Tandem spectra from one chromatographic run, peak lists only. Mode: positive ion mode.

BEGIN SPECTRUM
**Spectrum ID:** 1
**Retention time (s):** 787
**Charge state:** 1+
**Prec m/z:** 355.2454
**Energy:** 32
# MZ,Int.
79.0545,0.407
132.9950,0.523
139.0715,1.000
239.1601,0.807
271.0466,0.588
302.2176,0.480
327.1100,0.402
END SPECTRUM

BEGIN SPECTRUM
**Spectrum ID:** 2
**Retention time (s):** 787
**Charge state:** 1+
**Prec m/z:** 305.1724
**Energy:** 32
# MZ,Int.
67.9349,0.168
201.8665,0.259
202.8725,0.617
203.8778,0.192
217.8598,0.136
218.8686,0.934
219.8743,0.278
220.8834,1.000
221.8835,0.154
290.9625,0.229
END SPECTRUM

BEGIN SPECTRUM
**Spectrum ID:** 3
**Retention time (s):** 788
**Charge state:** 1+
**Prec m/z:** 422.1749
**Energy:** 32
# MZ,Int.
55.9347,0.351
222.0338,0.244
296.0711,0.340
337.0732,0.134
372.1488,0.314
376.1894,0.216
390.1564,1.000
404.1624,0.254
408.1709,0.904
422.1731,0.877
END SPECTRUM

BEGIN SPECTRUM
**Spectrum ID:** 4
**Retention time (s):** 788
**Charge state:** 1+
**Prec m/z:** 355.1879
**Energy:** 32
# MZ,Int.
53.0151,0.012
105.0703,0.011
111.9482,0.011
132.9955,0.022
199.0074,0.012
216.9162,0.011
239.1618,0.014
265.0507,0.020
285.1399,0.013
355.1857,1.000
END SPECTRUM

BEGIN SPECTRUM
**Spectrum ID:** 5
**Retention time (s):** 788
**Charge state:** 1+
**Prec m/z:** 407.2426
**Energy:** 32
# MZ,Int.
267.0898,0.101
357.1743,0.234
375.1847,1.000
393.1950,0.771
END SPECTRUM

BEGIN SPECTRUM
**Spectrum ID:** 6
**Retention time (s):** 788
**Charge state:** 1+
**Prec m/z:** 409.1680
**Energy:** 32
# MZ,Int.
187.0061,0.112
191.0023,0.104
359.1773,0.189
376.1901,0.130
377.1920,1.000
395.2023,0.618
END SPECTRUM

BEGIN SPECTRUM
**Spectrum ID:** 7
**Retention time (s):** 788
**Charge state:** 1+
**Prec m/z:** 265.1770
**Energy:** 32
# MZ,Int.
84.9597,0.461
181.1001,0.571
195.1164,0.655
202.9867,0.982
209.1314,0.659
220.9948,1.000
227.9531,0.560
232.9951,0.516
236.9494,0.401
251.0105,0.715
END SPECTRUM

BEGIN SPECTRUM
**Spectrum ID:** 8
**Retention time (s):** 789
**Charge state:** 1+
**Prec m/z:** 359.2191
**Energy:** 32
# MZ,Int.
341.2078,0.008
359.2194,1.000
END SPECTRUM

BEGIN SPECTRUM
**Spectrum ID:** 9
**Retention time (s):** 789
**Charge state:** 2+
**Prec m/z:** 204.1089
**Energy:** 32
# MZ,Int.
84.9601,0.517
125.9619,0.479
126.0544,0.811
143.9722,0.719
157.9525,0.498
175.9595,0.810
188.0969,0.891
189.9752,1.000
190.9972,0.557
197.1012,0.763
END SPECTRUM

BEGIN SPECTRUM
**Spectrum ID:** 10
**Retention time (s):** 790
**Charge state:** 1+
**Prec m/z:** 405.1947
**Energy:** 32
# MZ,Int.
63.0323,0.070
69.0449,0.172
80.9482,0.073
90.0271,0.070
265.0740,0.181
355.1573,0.314
373.1610,1.000
387.2045,0.115
391.1640,0.645
END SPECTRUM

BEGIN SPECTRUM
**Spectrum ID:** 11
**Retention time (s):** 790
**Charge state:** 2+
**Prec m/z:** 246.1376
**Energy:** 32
# MZ,Int.
165.9026,0.068
168.9252,0.095
183.9123,1.000
185.9276,0.143
199.9435,0.374
201.9225,0.273
203.9408,0.143
213.9594,0.399
217.9541,0.546
231.9686,0.274
END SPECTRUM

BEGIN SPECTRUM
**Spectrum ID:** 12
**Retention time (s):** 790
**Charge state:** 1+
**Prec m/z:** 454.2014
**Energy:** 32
# MZ,Int.
55.9346,0.157
72.9370,0.092
222.0357,0.100
294.9540,0.065
296.0743,0.075
309.8206,0.066
376.1867,0.103
394.2004,0.114
422.1732,1.000
440.1858,0.096
END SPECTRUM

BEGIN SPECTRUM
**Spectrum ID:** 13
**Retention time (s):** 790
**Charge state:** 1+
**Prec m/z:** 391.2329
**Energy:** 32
# MZ,Int.
71.0859,0.081
92.0849,0.050
149.0236,1.000
167.0348,0.118
207.0498,0.051
275.1638,0.069
277.0980,0.188
359.2166,0.193
377.2174,0.740
END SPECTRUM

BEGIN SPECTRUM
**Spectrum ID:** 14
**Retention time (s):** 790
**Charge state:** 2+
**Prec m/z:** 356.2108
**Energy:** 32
# MZ,Int.
52.7573,0.359
86.0962,1.000
162.1131,0.432
165.0905,0.449
175.8542,0.444
375.1773,0.535
393.2060,0.727
704.8580,0.396
END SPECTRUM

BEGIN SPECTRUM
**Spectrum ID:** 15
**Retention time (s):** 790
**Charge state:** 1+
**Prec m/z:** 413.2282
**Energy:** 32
# MZ,Int.
80.9483,0.087
160.0827,0.068
171.0065,0.125
189.0167,0.216
301.1415,0.571
363.1868,0.088
381.2023,0.514
399.2136,1.000
END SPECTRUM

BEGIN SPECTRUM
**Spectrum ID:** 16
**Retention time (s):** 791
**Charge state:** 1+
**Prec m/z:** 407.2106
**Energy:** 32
# MZ,Int.
267.0897,0.072
357.1750,0.216
375.1840,1.000
389.2060,0.273
393.1945,0.875
405.2233,0.217
407.2158,0.396
END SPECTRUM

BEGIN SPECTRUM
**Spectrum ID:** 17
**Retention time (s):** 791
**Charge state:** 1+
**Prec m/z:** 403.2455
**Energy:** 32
# MZ,Int.
385.2324,0.025
403.2454,1.000
END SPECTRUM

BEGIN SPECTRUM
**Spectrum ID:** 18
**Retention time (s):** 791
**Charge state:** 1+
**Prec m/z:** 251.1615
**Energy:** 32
# MZ,Int.
98.9845,0.730
99.0806,0.122
143.0011,0.136
149.0238,1.000
161.0101,0.262
173.0109,0.333
177.0544,0.174
188.9695,0.125
206.9803,0.205
219.0559,0.123
END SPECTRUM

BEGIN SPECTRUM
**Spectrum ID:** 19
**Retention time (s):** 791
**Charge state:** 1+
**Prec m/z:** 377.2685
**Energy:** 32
# MZ,Int.
131.0881,0.431
143.0706,0.419
215.1412,0.411
327.2366,1.000
340.3999,0.468
345.2497,0.550
END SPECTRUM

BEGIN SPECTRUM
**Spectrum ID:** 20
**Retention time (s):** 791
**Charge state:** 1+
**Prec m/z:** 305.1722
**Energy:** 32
# MZ,Int.
67.9347,0.223
201.8658,0.267
202.8733,0.675
203.8785,0.178
218.8683,0.929
219.8744,0.290
220.8837,1.000
234.8986,0.146
276.8521,0.157
290.9597,0.276
END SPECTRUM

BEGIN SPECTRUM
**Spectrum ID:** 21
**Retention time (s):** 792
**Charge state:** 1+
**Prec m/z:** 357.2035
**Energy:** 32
# MZ,Int.
339.1924,0.160
357.2035,1.000
END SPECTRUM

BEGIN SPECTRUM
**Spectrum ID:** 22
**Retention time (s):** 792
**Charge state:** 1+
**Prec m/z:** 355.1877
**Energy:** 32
# MZ,Int.
80.9483,0.405
145.1017,1.000
156.9338,0.492
183.0368,0.417
201.0403,0.560
285.1476,0.761
309.2563,0.761
END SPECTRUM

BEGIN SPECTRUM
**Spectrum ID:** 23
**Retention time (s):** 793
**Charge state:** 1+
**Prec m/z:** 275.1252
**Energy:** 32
# MZ,Int.
57.0701,0.327
84.9594,1.000
139.0726,0.320
177.1306,0.319
202.8712,0.348
203.8737,0.315
214.9695,0.294
219.0982,0.371
220.8804,0.422
229.0770,0.314
END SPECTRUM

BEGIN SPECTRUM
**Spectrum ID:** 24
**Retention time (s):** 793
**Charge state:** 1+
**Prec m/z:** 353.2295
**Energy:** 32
# MZ,Int.
55.4527,0.035
61.3922,0.031
353.2336,1.000
END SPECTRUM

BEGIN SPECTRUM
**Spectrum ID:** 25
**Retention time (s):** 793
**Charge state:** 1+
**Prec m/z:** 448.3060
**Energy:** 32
# MZ,Int.
145.1017,0.377
309.2597,0.830
337.2493,0.325
355.2637,0.557
373.2776,0.229
430.2876,0.219
448.3119,1.000
END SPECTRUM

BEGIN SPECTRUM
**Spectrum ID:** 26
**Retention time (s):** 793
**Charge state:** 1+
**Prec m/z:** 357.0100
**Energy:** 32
# MZ,Int.
339.1929,1.000
END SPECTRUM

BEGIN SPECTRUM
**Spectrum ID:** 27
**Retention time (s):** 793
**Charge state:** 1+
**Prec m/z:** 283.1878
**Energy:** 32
# MZ,Int.
66.0072,0.193
84.9600,0.890
153.1293,0.176
159.0136,0.164
174.1019,0.274
220.8613,0.220
251.1707,1.000
255.8841,0.320
265.1827,0.526
269.8951,0.428
END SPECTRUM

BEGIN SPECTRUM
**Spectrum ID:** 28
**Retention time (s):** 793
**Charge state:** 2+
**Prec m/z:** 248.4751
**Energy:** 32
# MZ,Int.
99.0804,0.316
170.9574,0.387
174.9014,0.255
184.8866,0.282
188.9696,0.558
202.8953,0.806
202.9851,0.418
206.9807,0.236
216.0146,0.219
220.9062,1.000
END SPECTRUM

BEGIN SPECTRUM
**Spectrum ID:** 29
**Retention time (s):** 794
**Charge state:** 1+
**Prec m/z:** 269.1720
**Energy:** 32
# MZ,Int.
84.9597,0.471
139.0721,0.309
173.0487,0.403
175.0436,0.397
210.9353,0.954
222.8995,0.461
226.1115,0.230
240.9115,0.321
254.1043,1.000
255.9691,0.293
END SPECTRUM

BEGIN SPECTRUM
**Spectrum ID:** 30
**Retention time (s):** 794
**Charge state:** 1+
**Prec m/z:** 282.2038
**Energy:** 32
# MZ,Int.
80.9474,0.047
84.9594,0.072
250.1777,1.000
253.8795,0.068
END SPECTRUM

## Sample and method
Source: Homo sapiens
Instrument: Thermo Q Exactive HF-X Orbitrap
Clinical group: normal semen quality
Birth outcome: Not-live birth
Material: seminal plasma
This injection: chromatography: Reversed phase; Acquity UPLC HSS T3 C18 (100 x 2.1mm, 1.8um); seminal quality: NSQ
Project: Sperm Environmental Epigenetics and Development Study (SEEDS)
